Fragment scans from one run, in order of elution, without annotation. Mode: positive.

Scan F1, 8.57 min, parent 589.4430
m_z = { 99.0800,115.0775,115.1112,116.1155,117.0918,173.1313,173.1554,174.1509,175.1341,189.1648,199.1330,227.2046,231.2034,233.1771,291.2188,586.4452,587.4180,587.4612 };
ab = { 12,14,46,12,100,8,20,11,61,8,11,12,9,21,16,28,18,11 };

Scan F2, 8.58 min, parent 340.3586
m_z = { 83.0862,85.1002,88.0749,97.0643,97.1012,111.1148,123.1181,128.0914,198.1971,225.1615,246.0560,267.1110,295.1971,296.3001,298.3164,318.0943,338.3390,340.3556 };
ab = { 3,3,12,2,2,2,3,3,2,2,2,2,2,3,2,2,7,100 };

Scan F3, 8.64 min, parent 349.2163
m_z = { 108.0675,136.0576,142.0794,164.0933,166.1146,167.1156,193.1336,207.1490,208.1579,211.1491,216.0813,225.1552,257.1136,265.0639,303.1176,322.1742,343.1705,349.2162 };
ab = { 14,7,6,16,7,12,9,8,14,6,6,56,7,8,7,6,8,100 };

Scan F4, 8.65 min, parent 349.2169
m_z = { 133.0882,137.0701,146.0680,151.0966,169.1249,179.1176,193.1364,194.1380,207.0707,225.1591,226.1608,240.7432,269.1014,278.2454,297.1675,328.1881,347.2254,349.2140 };
ab = { 4,9,5,5,6,6,10,4,5,15,5,5,5,5,4,5,6,100 };

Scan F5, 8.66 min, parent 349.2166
m_z = { 112.0934,135.0623,135.0957,137.0696,163.0886,165.1037,166.1049,170.0770,179.1194,193.1344,208.1582,213.0534,225.1587,257.0910,328.6953,341.1260,347.1771,349.2179 };
ab = { 5,6,4,7,7,9,4,4,4,18,7,5,34,4,5,5,5,100 };

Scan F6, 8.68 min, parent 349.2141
m_z = { 96.0804,121.0852,137.0691,165.1376,179.1115,183.1220,193.1346,194.0776,197.0473,205.0825,222.0666,225.1615,226.1616,288.0616,303.1467,326.7325,347.3380,349.2146 };
ab = { 6,6,6,5,10,6,19,9,5,7,5,29,5,6,7,7,6,100 };

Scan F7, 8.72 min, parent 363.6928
m_z = { 137.0703,138.0727,163.0917,165.1005,179.1562,182.1059,183.1110,207.1508,208.9996,209.1657,231.1448,237.0293,243.1160,270.0000,281.0938,297.0911,299.1078,363.6942 };
ab = { 17,7,9,27,8,78,16,56,15,10,9,8,9,7,11,11,10,100 };

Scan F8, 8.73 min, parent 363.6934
m_z = { 137.0726,143.0818,165.1008,182.1060,183.1075,194.9860,207.1503,208.1572,209.1617,214.0695,224.1568,243.1119,251.0450,252.1210,279.0790,295.0836,297.0901,363.6929 };
ab = { 9,5,25,74,7,7,68,7,5,5,8,5,5,13,10,5,9,100 };

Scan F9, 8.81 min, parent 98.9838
m_z = { 98.0258,98.8953,98.9840,99.0568 };
ab = { 11,7,100,7 };

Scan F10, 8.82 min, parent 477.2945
m_z = { 98.9844,116.9972,137.0934,205.2060,215.1760,254.0450,267.1722,268.1664,283.2620,285.1796,309.0942,311.3038,365.1684,419.3702,435.3514,436.3668,437.3795,475.4082 };
ab = { 100,5,4,5,4,4,11,8,5,4,4,6,10,4,12,13,4,6 };

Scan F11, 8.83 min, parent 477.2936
m_z = { 87.0411,98.9842,113.1327,116.9957,119.0033,153.0085,175.1564,206.1981,253.0573,267.1725,283.2419,358.2244,435.3627,436.3753 };
ab = { 6,100,6,16,5,5,4,6,5,19,5,5,14,5 };

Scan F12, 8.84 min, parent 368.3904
m_z = { 85.1074,88.0766,93.0698,172.1689,177.0557,200.1973,256.2610,285.0164,285.8598,292.1806,297.3055,321.8778,324.3329,345.8874,352.1234,366.3332,366.3892,368.3916 };
ab = { 12,5,6,17,10,8,7,7,6,6,6,6,7,6,7,6,8,100 };

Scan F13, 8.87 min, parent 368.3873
m_z = { 87.0435,134.0354,134.1066,144.1388,149.0470,161.0593,169.1009,300.0739,326.3361,349.3288,350.3204,366.3785,368.3902 };
ab = { 4,7,5,11,7,5,5,7,7,7,10,7,100 };

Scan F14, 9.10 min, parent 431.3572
m_z = { 98.9843,116.9924,167.0685,175.0798,191.1057,429.2904,429.3704,431.3522 };
ab = { 100,5,9,5,4,6,17,25 };

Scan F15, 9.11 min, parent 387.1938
m_z = { 105.0692,136.0817,159.1155,167.0573,297.1964,302.2983,325.0311,329.3248,331.3417,338.3385,339.3595,356.1836,371.1564,385.1895,385.2593,385.3363,387.1964 };
ab = { 6,6,7,6,5,4,4,10,4,5,8,5,5,7,8,8,100 };

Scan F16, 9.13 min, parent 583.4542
m_z = { 81.0683,117.0917,175.0981,175.1313,189.1024,204.1476,215.1910,231.1586,233.1752,244.0946,247.2141,311.9258,367.2607,562.5150,565.4459,580.5395,581.4478,583.4553 };
ab = { 12,42,16,24,9,9,9,8,16,9,9,10,11,8,10,14,34,100 };

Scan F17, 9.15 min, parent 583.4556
m_z = { 111.1128,117.0919,175.1308,233.1735,234.1798,313.2975,581.2945,581.3696,581.4369,581.5287,583.4523 };
ab = { 4,12,12,5,6,4,8,4,100,5,37 };

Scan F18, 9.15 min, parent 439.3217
m_z = { 98.9840,100.9876,116.9940,173.0246,437.2376,439.3245 };
ab = { 100,16,6,5,5,12 };

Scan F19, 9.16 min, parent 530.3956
m_z = { 164.0819,165.0913,205.1238,430.3804,431.3824,530.3907 };
ab = { 22,63,4,100,28,5 };

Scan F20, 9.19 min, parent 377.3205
m_z = { 83.0828,85.0306,125.1354,145.0990,157.1005,171.1170,177.1676,195.1171,213.1774,237.1139,238.1677,251.1888,252.1879,253.2029,255.2043,278.2165,375.3158,377.3172 };
ab = { 12,8,14,8,36,8,8,15,9,7,7,11,14,11,11,10,9,100 };

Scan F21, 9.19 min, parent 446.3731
m_z = { 81.0713,149.0253,165.0888,167.0345,176.0853,183.1733,203.1071,205.1227,205.1564,307.2912,333.2914,399.2319,399.3495,427.3546,428.3581,429.3600,443.3176,446.3744 };
ab = { 43,100,78,45,32,29,84,28,27,47,28,28,35,31,72,30,33,78 };

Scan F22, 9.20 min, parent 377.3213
m_z = { 83.0838,85.1030,125.1309,155.0867,156.0915,157.1023,157.1272,158.1002,169.0995,209.1314,223.1547,227.2028,252.1875,283.2619,293.2328,298.2614,349.1942,377.3234 };
ab = { 10,13,16,10,9,15,15,9,12,23,9,9,31,14,9,9,12,100 };

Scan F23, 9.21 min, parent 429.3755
m_z = { 83.9654,98.9831,125.1357,159.1178,165.0944,166.0950,167.0697,168.0766,178.0652,178.1318,181.0845,188.0902,192.0786,245.1898,289.2111,331.2670,427.3018,429.3711 };
ab = { 10,10,10,11,100,17,41,11,11,10,12,11,22,11,15,15,41,92 };

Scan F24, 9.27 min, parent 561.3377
m_z = { 98.9863,124.0891,189.1105,208.1407,256.9764,275.7484,282.2806,283.2892,307.2582,308.2964,310.3107,327.3441,335.3052,458.2750,515.3264,539.7372,559.3837,559.4774 };
ab = { 7,20,8,7,6,8,100,9,7,7,66,9,9,7,6,7,99,14 };

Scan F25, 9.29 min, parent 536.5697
m_z = { 97.1008,126.1327,133.0851,158.1270,198.9200,225.0475,256.2362,281.3086,282.2811,299.3025,355.0674,363.1798,371.1038,435.3631,492.3892,533.3679,534.4308,536.5771 };
ab = { 7,7,5,5,9,6,6,6,100,10,5,5,11,6,6,8,6,53 };

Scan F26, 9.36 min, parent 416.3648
m_z = { 105.0428,119.0839,123.0805,135.1212,151.0743,159.0860,165.0443,175.1488,177.0952,182.0553,191.1051,219.1432,257.1934,275.1979,365.2358,383.2446,414.4000,416.3651 };
ab = { 10,16,13,7,73,7,8,7,7,7,13,8,9,6,7,8,8,100 };

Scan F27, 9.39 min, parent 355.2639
m_z = { 107.0839,117.0689,119.0892,135.1207,145.1021,147.1095,157.1029,183.1103,185.1317,213.1697,223.1781,227.1393,227.1857,261.1971,269.1643,274.1966,309.2613,355.2681 };
ab = { 16,13,9,10,25,10,12,9,13,17,9,17,26,14,9,9,10,100 };

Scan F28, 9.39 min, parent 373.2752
m_z = { 83.0811,91.0559,137.0945,145.1002,159.1147,183.1137,213.1636,217.8616,227.1827,228.2069,239.1784,245.1680,254.2032,355.2623,356.2652,357.2754,358.2936,373.2697 };
ab = { 9,11,13,10,15,9,11,14,10,8,16,9,21,100,48,12,11,58 };

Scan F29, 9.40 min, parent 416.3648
m_z = { 150.0674,151.0756,152.0811,177.0912,191.1078,205.1227,416.3658 };
ab = { 9,62,9,7,14,5,100 };

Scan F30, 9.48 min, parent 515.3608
m_z = { 84.0447,98.9855,101.0932,135.1160,177.0733,187.1306,256.2533,283.2600,327.1693,355.1417,479.3339,486.3558,494.4956,512.5160,513.3464,513.4862,515.3531 };
ab = { 24,31,10,8,8,7,5,8,5,8,6,5,11,11,5,7,100 };

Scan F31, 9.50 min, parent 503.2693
m_z = { 87.0463,164.1186,182.1155,190.8981,221.2284,336.3011,353.2418,369.2195,374.2834,399.2332,415.2353,457.2749,485.3428,501.3359,501.3649 };
ab = { 38,58,26,42,35,25,30,30,29,29,41,99,25,100,74 };

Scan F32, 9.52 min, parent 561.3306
m_z = { 85.1016,109.0968,124.0891,216.1814,281.3048,282.2794,299.3112,303.1857,309.3398,310.3108,311.3170,430.3359,515.3215,545.3770,559.3292,559.3807,559.5307,561.3271 };
ab = { 10,8,10,9,12,87,14,8,11,31,22,9,29,9,21,85,24,100 };

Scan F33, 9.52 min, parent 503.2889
m_z = { 166.1672,179.1078,203.1751,337.2897,399.2333,416.2347,441.0773,455.1855,456.3461,457.2735,458.3039,469.3512,500.3644,501.3444,503.2842 };
ab = { 5,6,5,9,12,6,7,5,7,35,9,8,7,21,100 };

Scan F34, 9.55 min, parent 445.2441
m_z = { 81.0687,107.0866,149.0273,159.0813,165.0873,180.8931,193.0876,205.1918,309.3015,333.2359,341.0191,360.0229,372.2909,399.2397,401.3627,443.3042,443.3367,445.2436 };
ab = { 11,7,9,10,6,7,6,8,8,8,7,6,10,12,8,28,56,100 };

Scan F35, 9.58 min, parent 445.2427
m_z = { 133.0955,151.0078,165.1026,189.1633,209.1109,277.1489,319.3047,329.2767,360.0291,372.0191,399.2246,399.2568,400.2536,427.3658,443.3288,445.2401 };
ab = { 8,5,13,5,7,4,5,5,6,6,5,8,5,5,46,100 };

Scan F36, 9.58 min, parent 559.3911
m_z = { 87.0442,89.0680,90.9763,99.0802,100.0800,125.0723,144.1101,145.0866,179.1449,203.1304,273.2126,327.3379,515.3207,543.4720,556.3740,556.4035,557.3071,557.3671 };
ab = { 100,43,43,43,41,44,43,44,46,39,43,44,61,46,59,82,54,52 };

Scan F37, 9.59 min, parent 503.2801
m_z = { 123.1150,125.0942,135.1107,197.0727,203.1836,265.1638,285.1342,335.2531,357.2960,371.3082,457.2378,457.2803,458.2686,501.1903,501.3346,501.3854,503.2805 };
ab = { 6,11,9,6,9,5,4,5,6,8,8,16,6,5,19,6,100 };

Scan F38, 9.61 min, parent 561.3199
m_z = { 153.0933,171.1378,192.9080,233.2317,265.1935,281.2990,282.2777,310.3097,323.2324,422.4156,471.5465,497.1359,514.3892,558.4551,558.5410,559.1138,559.3808,561.3252 };
ab = { 5,5,4,7,10,10,5,24,7,5,4,4,5,5,4,5,100,78 };

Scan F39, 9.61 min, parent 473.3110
m_z = { 98.9849,109.0633,110.1047,116.9978,139.1129,148.1206,155.1873,177.0870,183.0661,203.1117,267.1714,282.7208,314.2848,363.1874,425.3207,435.3459,471.1788,471.3294 };
ab = { 35,9,9,8,16,7,9,11,7,8,13,10,8,8,12,11,8,100 };

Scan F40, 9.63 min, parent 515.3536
m_z = { 98.9629,98.9852,120.9642,178.0939,265.1953,267.1736,283.2696,299.0548,379.3352,389.1705,505.2921,512.3809,512.5014,515.3591 };
ab = { 6,14,5,7,5,9,8,5,4,7,8,5,4,100 };

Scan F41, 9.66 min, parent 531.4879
m_z = { 93.0694,100.0793,395.2486,409.1835,443.2629,444.8076,445.3626,513.5067,514.2801,529.3199,529.3808,531.4932 };
ab = { 6,10,7,6,5,6,7,6,9,8,10,100 };

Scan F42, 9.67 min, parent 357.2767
m_z = { 105.0705,123.1214,135.1145,145.0992,147.1181,149.0861,159.1217,163.1519,173.1142,187.1467,190.1270,201.1641,243.2118,253.9863,322.0564,339.2774,355.2753,357.2762 };
ab = { 10,11,11,8,9,8,11,8,9,11,7,15,9,8,11,8,13,100 };

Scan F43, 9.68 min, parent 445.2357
m_z = { 165.0955,189.0311,207.0998,227.0692,229.1502,295.1862,341.1967,342.1879,387.0652,399.2058,399.2339,413.9217,417.3001,428.3337,443.0650,443.3032,443.3331,445.2411 };
ab = { 9,5,6,7,6,6,6,6,6,17,19,6,7,9,5,31,34,100 };

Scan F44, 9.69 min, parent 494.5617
m_z = { 98.9822,109.0998,110.1027,175.1249,217.2000,233.0700,240.2713,283.2619,343.1535,415.7992,430.3777,433.2131,435.3725,448.9585,489.8101,490.8004,492.5667,494.5688 };
ab = { 34,6,8,5,7,5,6,5,7,7,7,7,5,10,6,5,13,100 };

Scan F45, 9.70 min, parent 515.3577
m_z = { 84.0452,97.1010,98.9763,134.0874,160.8320,239.1056,256.2606,260.2514,273.2215,283.2575,309.1978,451.0022,469.3025,477.3069,499.5074,512.3824,513.3281,515.3568 };
ab = { 14,7,5,5,6,5,5,9,7,4,5,6,4,4,5,5,5,100 };

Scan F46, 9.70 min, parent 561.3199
m_z = { 126.0689,183.0588,281.7982,282.2836,285.1409,310.3095,311.3093,327.3425,341.2940,395.3893,409.3065,435.3487,459.2766,514.0482,515.3182,559.3794,559.5175,561.3257 };
ab = { 7,5,4,35,8,13,4,12,4,5,5,6,5,6,9,100,9,100 };

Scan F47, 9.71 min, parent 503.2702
m_z = { 200.1026,247.1688,371.1614,399.2393,457.2674,458.2659,501.3212,501.3760 };
ab = { 72,52,63,47,72,63,100,95 };

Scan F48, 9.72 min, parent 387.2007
m_z = { 214.2014,261.1826,341.1910,371.2342,385.2570,385.2980,387.2004 };
ab = { 9,8,13,6,27,11,100 };

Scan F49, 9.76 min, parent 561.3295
m_z = { 133.0838,183.0674,215.1551,266.2775,281.2774,282.2780,310.3179,395.2113,457.2689,515.3058,516.3256,517.3493,529.9736,533.2405,545.3002,558.3753,559.3759,559.4678 };
ab = { 8,9,8,9,9,12,10,10,20,11,14,13,9,9,8,9,100,12 };

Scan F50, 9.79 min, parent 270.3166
m_z = { 79.9420,111.1234,175.1507,239.7316,270.3181 };
ab = { 9,10,7,9,100 };

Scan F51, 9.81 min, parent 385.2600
m_z = { 111.8524,283.1582,321.3120,323.1759,338.3450,341.1967,367.2232,383.1987,383.2799,383.3339,383.3726,385.2612 };
ab = { 16,11,11,14,53,11,23,15,45,15,19,100 };

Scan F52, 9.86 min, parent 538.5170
m_z = { 87.0405,108.0857,177.1647,224.0584,250.2619,252.2700,253.2690,264.2677,265.2702,282.2832,300.2855,311.2924,489.8402,502.4832,503.5046,520.5063,521.5128,522.5153 };
ab = { 7,4,5,4,6,7,5,100,10,21,5,5,5,12,6,74,15,6 };

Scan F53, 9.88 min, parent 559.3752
m_z = { 87.0464,124.0874,165.0938,189.0633,255.2367,309.2861,423.6679,469.3197,473.2728,514.3823,515.2650,515.3127,516.3182,552.3400,556.5177,556.8976,557.2291,557.4445 };
ab = { 100,81,31,44,34,28,32,51,26,24,31,84,63,24,24,44,32,50 };

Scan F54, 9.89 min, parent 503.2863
m_z = { 89.9498,178.1313,251.1434,256.1909,319.0834,332.2859,336.3149,354.2170,433.2925,457.2737,457.9007,458.2952,500.3102,500.3681,501.3316,501.3936,501.5285,503.2859 };
ab = { 7,13,6,7,8,7,9,7,6,14,8,11,6,9,13,13,10,100 };

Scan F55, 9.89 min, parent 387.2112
m_z = { 148.1138,177.1153,255.1259,264.1934,283.7961,339.3476,341.1937,342.1964,371.2586,385.2225,385.2539,385.2987 };
ab = { 17,22,18,15,22,16,60,16,16,17,100,19 };

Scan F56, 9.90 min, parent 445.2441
m_z = { 80.9502,238.2503,318.9767,341.1956,385.1503,399.2238,400.2578,416.8710,443.3014,443.3327,445.2412 };
ab = { 5,3,5,3,4,10,5,6,38,42,100 };

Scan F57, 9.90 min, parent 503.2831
m_z = { 283.2692,298.0545,329.1184,457.2820,458.2749,501.2386,501.2986,501.3345,501.3772,501.4883,503.2866 };
ab = { 6,5,6,7,6,4,4,8,6,5,100 };

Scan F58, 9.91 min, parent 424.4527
m_z = { 95.0549,162.1432,195.1728,223.0979,228.2327,239.1582,256.1332,368.9161,379.3154,422.2023,424.4551 };
ab = { 5,3,3,4,4,4,2,2,3,3,100 };

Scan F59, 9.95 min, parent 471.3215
m_z = { 85.1089,98.9827,107.0806,133.0811,149.1324,171.0140,187.0400,217.1552,217.1865,271.9244,400.3362,409.1895,419.1386,450.2027,468.5721,469.2605,469.3195,469.4281 };
ab = { 61,59,43,76,54,72,52,46,72,39,52,57,61,41,52,100,72,50 };

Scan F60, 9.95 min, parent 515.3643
m_z = { 87.0435,98.9853,158.9652,244.1654,256.2729,312.1851,347.1823,458.3918,469.3138,469.3484,476.9751,479.3181,512.5111,513.3668 };
ab = { 35,100,31,50,37,26,37,37,76,26,29,26,88,59 };

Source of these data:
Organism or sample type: Homo sapiens
MS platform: maXis impact HD
Preparation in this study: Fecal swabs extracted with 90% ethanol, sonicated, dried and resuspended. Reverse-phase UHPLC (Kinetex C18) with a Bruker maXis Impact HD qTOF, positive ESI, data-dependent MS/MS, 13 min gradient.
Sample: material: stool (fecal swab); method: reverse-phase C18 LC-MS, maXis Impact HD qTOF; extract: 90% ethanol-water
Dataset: American Gut Phase 1 - Metabolomics
